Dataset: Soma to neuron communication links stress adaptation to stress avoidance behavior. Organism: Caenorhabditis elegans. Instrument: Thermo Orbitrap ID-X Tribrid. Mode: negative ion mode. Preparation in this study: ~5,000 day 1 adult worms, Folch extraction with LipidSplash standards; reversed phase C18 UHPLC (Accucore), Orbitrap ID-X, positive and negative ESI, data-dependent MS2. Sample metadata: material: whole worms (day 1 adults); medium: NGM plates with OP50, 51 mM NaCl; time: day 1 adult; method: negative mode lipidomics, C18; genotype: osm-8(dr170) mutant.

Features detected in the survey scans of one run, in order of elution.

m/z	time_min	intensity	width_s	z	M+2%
838.676	17.23	7.7e4	6	-	-
510.219	17.23	6.2e4	47	-	-
809.575	17.23	5.7e4	8	-	-
879.820	17.23	5.5e4	6	-	-
696.577	17.23	5.2e4	6	-	-
385.296	17.23	5.2e4	30	-	-
270.252	17.23	4.1e4	21	-	-
717.567	17.26	1.2e5	11	-	-
828.536	17.26	7.6e4	6	-	-
789.588	17.26	7.6e4	8	-	-
589.323	17.26	3.9e4	53	-	-
448.227	17.26	3.8e4	35	-	-
705.567	17.26	3.6e4	6	-	-
827.533	17.28	8.3e4	6	-	-
455.301	17.28	3.7e4	15	-	-
690.580	17.31	2.2e5	5	-	-
814.586	17.31	1.8e5	6	1	25
822.600	17.31	7.5e4	6	-	-
445.280	17.31	3.7e4	58	-	-
741.661	17.34	6.0e4	9	-	-
355.140	17.34	5.1e4	24	-	-
427.233	17.34	4.8e4	20	-	-
315.218	17.34	4.6e4	26	-	-
395.316	17.34	3.6e4	12	-	-
758.614	17.36	2.0e5	6	1	-
768.591	17.36	1.4e5	6	1	-
413.182	17.36	7.5e4	151	-	-
1036.688	17.36	7.0e4	6	-	-
731.596	17.36	5.6e4	11	-	-
487.218	17.36	4.7e4	155	-	-
415.270	17.36	4.6e4	26	-	-
388.206	17.36	4.5e4	58	-	-
441.286	17.36	4.4e4	15	-	-
301.093	17.36	4.4e4	29	-	-
441.249	17.36	3.9e4	108	-	-
387.275	17.36	3.8e4	32	-	-
441.322	17.36	3.6e4	17	-	-
680.583	17.39	2.0e5	6	-	-
934.698	17.39	1.2e5	6	-	-
1000.736	17.39	1.1e5	8	1	-
789.565	17.39	6.8e4	15	-	-
517.302	17.39	6.2e4	69	-	-
441.213	17.39	6.1e4	81	-	-
397.187	17.39	6.0e4	69	-	-
855.593	17.39	6.0e4	6	-	-
521.260	17.39	5.4e4	72	-	-
305.124	17.39	4.6e4	180	-	-
828.600	17.39	4.5e4	6	-	-
437.239	17.39	4.4e4	27	-	-
323.150	17.39	4.0e4	15	-	-
545.260	17.39	3.9e4	104	-	-
462.243	17.39	3.5e4	15	-	-
404.201	17.39	3.5e4	12	-	-
577.323	17.39	3.4e4	21	-	-
824.578	17.41	2.3e5	8	-	-
623.573	17.41	7.2e4	61	-	-
301.202	17.41	6.5e4	199	-	-
385.150	17.41	5.8e4	53	-	-
413.327	17.41	5.2e4	18	-	-
411.202	17.41	4.3e4	40	-	-
283.255	17.41	4.0e4	20	-	-
274.101	17.41	3.8e4	20	-	-
415.160	17.41	3.8e4	14	-	-
565.286	17.41	3.7e4	12	-	-
459.296	17.41	3.7e4	29	-	-
340.294	17.41	3.6e4	27	-	-
290.133	17.41	3.6e4	55	-	-
405.249	17.41	3.4e4	20	-	-
971.703	17.44	8.8e4	12	-	-
411.348	17.44	3.9e4	27	-	-
667.552	17.49	1.0e5	14	1	-
760.585	17.49	9.9e4	6	-	-
757.622	17.51	2.1e5	8	1	-
283.029	17.51	3.4e4	6	-	-
770.606	17.54	2.0e5	9	1	-
703.528	17.54	1.1e5	11	-	-
436.182	17.54	4.8e4	171	-	-
789.588	17.56	8.4e4	8	-	-
827.534	17.56	7.5e4	6	-	-
1003.729	17.56	4.5e4	6	-	-
636.593	17.59	2.1e5	8	-	-
807.586	17.59	1.0e5	6	-	-
829.568	17.59	8.0e4	6	-	-
787.632	17.59	6.9e4	6	-	-
787.376	17.59	6.0e4	11	-	-
463.255	17.59	5.5e4	160	-	-
399.275	17.59	4.9e4	168	-	-
450.198	17.59	4.2e4	18	-	-
289.093	17.59	3.6e4	26	-	-
410.167	17.59	3.4e4	17	-	-
908.596	17.61	1.2e5	8	-	-
888.669	17.61	8.3e4	8	-	-
258.023	17.61	4.0e4	9	-	-
657.579	17.64	7.2e4	6	-	-
705.567	17.64	5.0e4	6	-	-
528.230	17.64	3.7e4	12	-	-
988.736	17.69	7.6e4	14	-	-
806.555	17.69	5.1e4	9	-	-
824.617	17.72	1.4e5	8	1	-
868.604	17.72	1.4e5	9	1	-
889.672	17.72	1.2e5	9	-	-
838.593	17.72	1.1e5	8	1	-
687.589	17.72	9.6e4	6	-	-
826.676	17.72	8.5e4	6	-	-
393.213	17.74	4.5e4	189	-	-
339.254	17.74	4.4e4	49	-	-
573.291	17.74	3.4e4	11	-	-
720.576	17.77	2.2e5	8	1	-
652.588	17.77	1.6e5	6	-	-
748.607	17.77	1.5e5	6	-	-
682.599	17.77	1.4e5	8	-	-
752.641	17.77	8.7e4	6	-	-
861.706	17.77	7.1e4	8	-	-
473.202	17.77	4.9e4	107	-	-
683.101	17.77	4.7e4	61	-	-
491.213	17.77	3.9e4	47	-	-
416.237	17.77	3.5e4	24	-	-
750.586	17.79	2.3e5	6	-	-
313.078	17.79	1.7e5	6	-	-
804.449	17.79	1.4e5	6	-	-
782.651	17.79	1.3e5	6	1	-
529.265	17.79	4.8e4	61	-	-
299.006	17.82	8.4e4	137	-	-
696.542	17.82	7.2e4	9	1	-
669.523	17.82	4.1e4	8	-	-
283.029	17.82	3.4e4	9	-	-
383.207	17.84	4.4e4	129	-	-
782.612	17.87	1.5e5	6	-	-
873.706	17.87	9.0e4	21	1	-
814.677	17.87	8.8e4	6	-	-
868.604	17.89	1.8e5	8	-	-
968.701	17.89	1.5e5	6	1	-
889.673	17.89	1.3e5	8	-	-
826.677	17.89	1.2e5	6	-	-
695.574	17.89	7.5e4	8	-	-
935.743	17.92	8.0e4	8	-	-
840.609	17.92	7.8e4	6	-	-
359.244	17.92	3.5e4	21	-	-
926.721	17.94	5.3e4	6	-	-
985.719	17.97	7.2e4	8	-	-
812.617	17.97	7.1e4	6	-	-
437.436	18.00	1.5e5	8	-	-
654.579	18.00	9.4e4	6	-	-
1014.752	18.00	3.7e4	6	-	-
787.376	18.02	5.1e4	6	-	-
921.699	18.02	5.0e4	6	-	-
289.034	18.02	3.6e4	17	-	-
680.620	18.10	1.8e5	6	-	-
305.023	18.10	1.7e5	161	-	-
978.752	18.10	7.8e4	6	-	-
411.348	18.10	3.4e4	14	-	-
469.229	18.15	4.7e4	85	-	-
450.198	18.15	3.5e4	37	-	-
644.575	18.17	1.1e5	6	-	-
271.940	18.17	3.9e4	46	-	-
882.619	18.20	1.4e5	6	1	-
903.688	18.20	6.6e4	6	-	-
283.256	18.20	3.8e4	18	-	-
770.363	18.22	1.8e5	5	-	-
698.630	18.22	1.2e5	6	-	-
952.736	18.22	9.2e4	6	1	-
291.007	18.22	4.5e4	58	-	-
577.323	18.22	4.1e4	32	-	-
438.198	18.22	4.0e4	20	-	-
470.188	18.25	5.9e4	102	-	-
416.022	18.25	5.5e4	178	-	-
295.119	18.25	4.8e4	101	-	-
270.216	18.25	4.4e4	35	-	-
325.275	18.25	4.2e4	153	-	-
498.219	18.25	3.9e4	107	-	-
392.156	18.25	3.6e4	26	-	-
466.193	18.25	3.5e4	72	-	-
917.732	18.27	2.1e5	8	1	-
906.848	18.27	1.6e5	5	-	-
387.026	18.27	1.1e5	122	-	-
656.575	18.27	9.1e4	6	-	-
391.233	18.27	7.0e4	9	-	-
346.159	18.27	6.3e4	66	-	-
454.193	18.27	5.9e4	81	-	-
491.286	18.27	5.2e4	69	-	-
375.239	18.27	5.0e4	145	-	-
452.177	18.27	5.0e4	160	-	-
316.148	18.27	4.9e4	149	-	-
485.275	18.27	4.7e4	35	-	-
591.302	18.27	4.4e4	70	-	-
373.010	18.27	4.4e4	30	-	-
323.150	18.27	4.1e4	55	-	-
331.213	18.27	4.0e4	15	-	-
591.339	18.27	3.8e4	72	-	-
387.275	18.27	3.6e4	47	-	-
297.096	18.27	3.6e4	53	-	-
515.322	18.27	3.6e4	27	-	-
408.151	18.27	3.5e4	72	-	-
696.615	18.30	2.1e5	8	-	-
796.667	18.30	1.5e5	8	-	-
800.568	18.30	1.4e5	6	-	-
726.625	18.30	1.2e5	8	-	-
932.740	18.30	9.9e4	6	-	-
874.635	18.30	9.1e4	6	-	-
383.171	18.30	5.3e4	102	-	-
437.239	18.30	5.1e4	50	-	-
283.029	18.30	4.8e4	30	-	-
505.229	18.30	4.7e4	107	-	-
355.140	18.30	4.6e4	164	-	-
258.106	18.30	4.5e4	70	-	-
577.287	18.30	4.3e4	38	-	-
457.317	18.30	4.0e4	15	-	-
443.301	18.30	3.6e4	29	-	-
824.660	18.33	1.5e5	11	1	-
431.265	18.33	4.8e4	148	-	-
397.223	18.33	4.5e4	120	-	-
261.171	18.33	4.4e4	110	-	-
455.338	18.33	4.1e4	14	-	-
353.160	18.33	3.7e4	53	-	-
718.612	18.35	2.2e5	6	-	-
758.578	18.35	1.4e5	23	1	-
499.255	18.35	3.5e4	46	-	-
903.688	18.38	9.2e4	6	-	-
451.452	18.38	7.7e4	11	-	-
317.977	18.38	7.7e4	169	-	-
887.721	18.38	5.5e4	6	1	-
708.614	18.40	6.9e4	6	-	-
826.634	18.43	4.7e4	9	-	-
966.752	18.45	1.8e5	8	1	23
940.736	18.45	8.3e4	11	-	-
381.009	18.45	3.8e4	102	-	-
771.478	18.50	9.2e4	14	2	-
432.232	18.50	4.7e4	204	-	-
758.471	18.50	4.0e4	9	-	-
529.265	18.50	3.6e4	11	-	-
949.758	18.53	3.9e4	6	-	-
345.119	18.53	3.6e4	20	-	-
341.966	18.53	3.4e4	23	-	-
707.583	18.55	1.7e5	11	1	-
806.649	18.55	1.4e5	6	-	-
786.661	18.55	1.1e5	8	-	-
825.610	18.55	1.1e5	6	-	-
731.560	18.55	6.2e4	23	-	-
651.604	18.55	4.9e4	29	-	-
434.211	18.55	4.0e4	141	-	-
575.344	18.55	3.8e4	11	-	-
479.250	18.55	3.5e4	27	-	-
302.169	18.55	3.4e4	14	-	-
437.203	18.55	3.4e4	18	-	-
697.610	18.58	1.4e5	6	-	-
987.760	18.58	7.1e4	6	-	-
397.332	18.58	4.0e4	84	-	-
992.768	18.61	6.3e4	15	1	-
914.729	18.63	2.1e5	6	1	-
313.078	18.63	1.8e5	8	-	-
759.646	18.63	1.4e5	5	-	-
453.234	18.63	4.9e4	97	-	-
712.646	18.68	2.2e5	6	1	-
954.752	18.68	2.2e5	6	1	-
715.621	18.68	8.5e4	6	-	-
267.160	18.71	3.5e4	23	-	-
806.649	18.73	2.4e5	6	1	-
794.597	18.73	2.2e5	8	1	-
786.661	18.73	2.1e5	6	1	-
670.591	18.73	1.6e5	8	-	-
469.029	18.73	5.7e4	99	-	-
399.330	18.73	3.7e4	27	-	-
411.311	18.73	3.6e4	24	-	-
1493.948	18.73	3.5e4	14	-	-
814.632	18.76	1.8e5	8	1	-
316.979	18.76	4.7e4	151	-	-
501.234	18.76	3.8e4	46	-	-
399.980	18.76	3.6e4	90	-	-
732.627	18.78	1.8e5	11	1	-
838.675	18.78	9.7e4	11	-	-
759.478	18.78	6.7e4	11	2	-
289.034	18.78	4.0e4	40	-	-
255.049	18.78	3.6e4	91	-	-
499.291	18.78	3.5e4	11	-	-
1006.783	18.81	6.0e4	11	1	-
1028.768	18.83	2.0e5	8	1	-
1002.752	18.83	8.6e4	6	-	-
695.583	18.83	7.2e4	8	-	-
968.767	18.86	1.3e5	8	-	-
450.198	18.86	4.0e4	84	-	-
575.307	18.86	3.8e4	12	-	-
665.572	18.88	1.9e5	6	1	-
465.468	18.88	1.8e5	8	1	-
1030.782	18.91	1.3e5	6	1	-
371.134	18.91	3.5e4	26	-	-
772.486	18.93	1.5e5	11	2	-
714.617	18.99	2.0e5	6	-	-
313.078	18.99	1.7e5	5	-	-
838.623	18.99	1.5e5	5	-	-
828.648	18.99	5.4e4	14	-	-
1016.768	19.04	1.4e5	14	1	-
774.665	19.04	7.5e4	12	-	-
746.643	19.04	7.2e4	12	-	-
479.483	19.04	3.7e4	21	-	-
699.626	19.06	1.3e5	6	-	-
465.467	19.06	1.2e5	6	-	-
655.588	19.09	1.6e5	6	-	-
726.662	19.09	7.5e4	5	-	-
966.752	19.09	6.8e4	9	-	-
1004.767	19.09	5.5e4	8	1	-
347.207	19.09	5.3e4	67	-	-
517.229	19.09	4.2e4	27	-	-
305.249	19.09	3.9e4	44	-	-
487.291	19.09	3.9e4	73	-	-
291.007	19.09	3.6e4	34	-	-
367.176	19.11	4.1e4	26	-	-
968.767	19.14	1.8e5	6	-	-
820.664	19.14	1.5e5	9	-	-
659.539	19.14	1.3e5	6	-	-
686.557	19.14	1.2e5	6	-	-
800.677	19.14	1.2e5	9	-	-
745.599	19.14	7.5e4	6	-	-
1495.965	19.14	5.3e4	14	1	-
711.626	19.16	1.2e5	6	-	-
783.635	19.16	5.0e4	9	-	-
724.646	19.16	4.5e4	6	-	-
771.691	19.19	2.0e5	6	1	-
964.773	19.19	1.9e5	6	-	-
773.662	19.19	1.3e5	14	-	-
491.286	19.19	4.0e4	100	-	-
479.250	19.19	3.5e4	64	-	-
760.486	19.21	1.0e5	11	2	-
854.664	19.21	7.6e4	6	-	-
940.772	19.24	5.2e4	8	-	-
1020.799	19.24	3.7e4	14	-	-
954.752	19.27	9.2e4	6	1	-
992.768	19.27	6.4e4	18	1	-
515.286	19.27	4.3e4	72	-	-
1030.784	19.27	3.8e4	6	-	-
411.202	19.27	3.4e4	84	-	-
1008.799	19.29	1.6e5	6	1	-
313.078	19.29	1.4e5	8	-	-
1042.784	19.29	4.3e4	6	-	-
350.161	19.29	3.8e4	53	-	-
505.229	19.29	3.5e4	82	-	-
990.788	19.32	6.3e4	8	-	-
441.249	19.32	3.8e4	76	-	-
966.788	19.34	2.3e5	8	1	-
773.494	19.34	1.6e5	11	2	-
531.244	19.34	3.4e4	94	-	-
1006.783	19.39	1.5e5	8	1	-
755.697	19.39	6.5e4	12	-	-
868.679	19.44	5.7e4	9	-	-
427.233	19.44	4.5e4	99	-	-
367.038	19.44	4.2e4	122	-	-
551.271	19.44	3.9e4	128	-	-
952.773	19.47	1.3e5	8	1	-
978.789	19.47	1.1e5	6	1	-
415.270	19.47	3.5e4	76	-	-
1497.980	19.49	5.4e4	12	1	-
1018.780	19.49	4.3e4	35	1	-
413.254	19.49	4.0e4	79	-	-
367.176	19.49	3.6e4	12	-	-
545.297	19.49	3.6e4	103	-	-
980.768	19.52	1.5e5	14	1	-
313.202	19.52	4.4e4	135	-	-
289.093	19.52	4.1e4	169	-	-
842.663	19.54	7.5e4	11	-	-
725.642	19.54	7.2e4	9	-	-
385.296	19.54	3.5e4	29	-	-
313.078	19.57	1.5e5	6	-	-
761.494	19.57	9.0e4	11	2	-
474.286	19.60	3.4e4	15	-	-
954.788	19.62	1.9e5	6	1	-
462.243	19.62	3.9e4	62	-	-
774.502	19.65	8.8e4	11	2	-
421.244	19.65	4.1e4	131	-	-
413.291	19.65	4.0e4	125	-	-
388.206	19.65	3.7e4	79	-	-
469.229	19.65	3.7e4	121	-	-
1076.787	19.65	3.4e4	8	-	-
1022.815	19.67	2.1e5	6	1	-
968.767	19.67	1.5e5	8	1	-
529.265	19.67	3.6e4	24	-	-
856.679	19.70	1.8e5	8	1	-
583.513	19.70	1.4e5	6	1	-
493.499	19.72	8.0e4	17	-	-
798.719	19.72	7.1e4	5	-	-
367.249	19.72	4.0e4	15	-	-
993.807	19.75	1.1e5	12	-	-
992.804	19.75	1.1e5	15	-	-
1050.807	19.75	9.8e4	9	-	-
623.573	19.75	5.4e4	66	-	-
501.234	19.75	3.9e4	50	-	-
405.286	19.75	3.5e4	9	-	-
311.114	19.75	3.5e4	52	-	-
391.233	19.75	3.4e4	58	-	-
313.079	19.77	1.6e5	9	-	-
1020.799	19.77	1.1e5	6	1	-
754.693	19.77	8.4e4	15	-	-
485.239	19.77	4.6e4	148	-	-
501.307	19.77	4.0e4	129	-	-
302.169	19.77	3.7e4	23	-	-
1014.788	19.80	2.2e5	6	1	-
341.269	19.80	4.5e4	114	-	-
575.307	19.80	4.3e4	65	-	-
538.349	19.80	4.1e4	64	-	-
415.306	19.80	3.6e4	24	-	-
768.708	19.82	8.3e4	6	-	-
389.254	19.82	4.1e4	27	-	-
